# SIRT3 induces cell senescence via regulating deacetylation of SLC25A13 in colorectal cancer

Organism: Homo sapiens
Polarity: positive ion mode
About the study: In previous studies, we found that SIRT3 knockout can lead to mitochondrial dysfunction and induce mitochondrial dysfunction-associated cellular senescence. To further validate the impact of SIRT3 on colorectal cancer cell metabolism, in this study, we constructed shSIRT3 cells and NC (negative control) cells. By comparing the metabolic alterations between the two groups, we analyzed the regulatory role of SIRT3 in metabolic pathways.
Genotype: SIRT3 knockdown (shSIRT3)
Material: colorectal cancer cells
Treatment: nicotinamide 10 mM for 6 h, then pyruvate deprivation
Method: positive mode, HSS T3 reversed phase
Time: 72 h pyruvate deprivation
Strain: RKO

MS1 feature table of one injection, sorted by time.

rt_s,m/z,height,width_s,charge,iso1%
814,90.0085,2.1e6,10,-,-
814,296.1448,1.5e6,9,2,33
814,116.5239,1.2e6,14,-,-
814,183.9846,1.1e6,11,-,-
814,107.5173,1.1e6,12,-,-
814,287.8871,1.0e6,11,-,-
814,119.0250,7.4e5,14,-,-
814,145.9845,6.6e5,15,-,-
814,166.9857,3.8e5,13,-,-
814,136.0751,3.2e5,5,-,-
815,172.9555,3.3e6,19,-,-
815,111.9842,1.0e6,50,-,-
815,99.0106,9.9e5,7,-,-
815,114.9638,9.3e5,16,-,-
815,137.9868,8.7e5,13,-,-
815,318.8849,8.0e5,9,-,-
815,200.9948,7.4e5,14,-,-
815,287.6376,7.2e5,8,-,-
815,304.8900,6.8e5,17,-,-
815,156.9752,6.1e5,15,-,-
815,234.1308,5.8e5,8,-,-
815,161.4937,4.2e5,8,-,-
815,139.9626,3.8e5,15,-,-
815,187.9995,3.6e5,7,-,-
815,193.9982,3.3e5,8,-,-
816,213.9818,2.4e6,17,-,-
816,154.9961,1.1e6,18,-,-
816,215.9785,7.1e5,13,-,-
816,326.9184,5.6e5,8,-,-
816,188.5109,3.1e5,6,-,-
816,167.9978,1.1e6,17,-,-
816,234.9554,8.1e5,19,-,-
816,211.0028,5.7e5,26,-,-
816,173.0001,4.6e5,15,-,-
816,156.9934,4.1e5,9,-,-
816,222.0152,3.7e5,14,-,-
816,154.9271,3.5e5,13,-,-
817,97.5144,4.0e6,17,-,-
817,111.9681,2.3e6,17,-,-
817,140.9506,1.2e6,21,-,-
817,109.9831,6.7e5,13,-,-
817,154.9981,4.4e5,10,-,-
817,126.9716,3.6e5,15,-,-
818,77.9990,2.2e6,15,-,-
818,174.9526,1.0e6,19,-,-
818,110.0250,8.8e5,14,-,-
819,299.9111,1.1e6,16,-,-
819,132.0347,7.5e5,4,-,-
819,196.9999,3.9e5,35,-,-
819,138.4793,3.6e5,16,-,-
820,154.9843,7.2e5,11,-,-
820,158.0021,5.4e5,32,-,-
820,294.8613,3.9e5,8,-,-
820,147.9698,3.2e5,7,-,-
821,98.5154,4.3e5,9,-,-
822,84.0446,4.8e6,15,-,-
822,241.0006,1.4e6,16,-,-
822,163.9902,3.8e5,3,-,-
823,199.9744,3.8e6,16,-,-
823,242.0335,3.1e6,50,-,-
823,143.0389,9.4e5,35,-,-
825,184.0021,4.5e5,10,-,-
825,123.0400,3.6e5,27,-,-
826,420.0392,3.5e5,11,-,-
826,399.8358,3.5e5,11,-,-
826,243.0370,3.1e5,28,-,-
828,170.9767,3.5e5,39,-,-
829,84.0446,5.0e6,6,-,-
829,147.0910,2.9e6,8,-,-
829,283.9088,2.2e6,8,-,-
829,280.9139,1.9e6,9,-,-
829,258.8852,1.6e6,7,1,12
829,241.8823,1.5e6,9,-,-
829,284.9083,1.4e6,8,1,15
829,354.8391,1.2e6,4,-,-
829,254.9141,9.2e5,9,-,-
829,266.9367,9.0e5,8,-,-
829,353.8309,8.5e5,4,-,-
829,295.9405,4.8e5,5,-,-
829,271.9166,4.5e5,7,-,-
829,281.9116,4.4e5,8,-,-
829,253.9063,4.4e5,7,-,-
829,325.9356,4.3e5,8,-,-
829,259.8931,4.1e5,5,-,-
829,454.7637,3.3e5,3,-,-
829,425.7605,3.2e5,5,-,-
834,102.0549,2.1e6,13,-,-
834,110.0167,4.5e5,7,-,-
834,108.0682,3.2e5,14,-,-
835,633.9496,1.0e6,10,1,41
838,197.9916,1.0e6,45,-,-
838,241.0006,4.4e5,15,-,-
838,405.0073,8.5e5,16,-,-
838,214.0388,4.5e5,39,-,-
838,294.8613,3.3e5,30,-,-
840,200.9906,7.2e5,40,-,-
841,217.9973,4.3e5,31,-,-
841,598.0649,3.2e5,12,-,-
844,149.0703,3.1e5,42,-,-
844,172.9924,3.1e5,27,-,-
845,169.9968,9.3e5,42,-,-
846,275.8873,3.6e5,51,-,-
847,276.8952,5.8e5,39,-,-
854,115.9638,1.5e6,46,-,-
868,110.5216,4.8e5,8,-,-
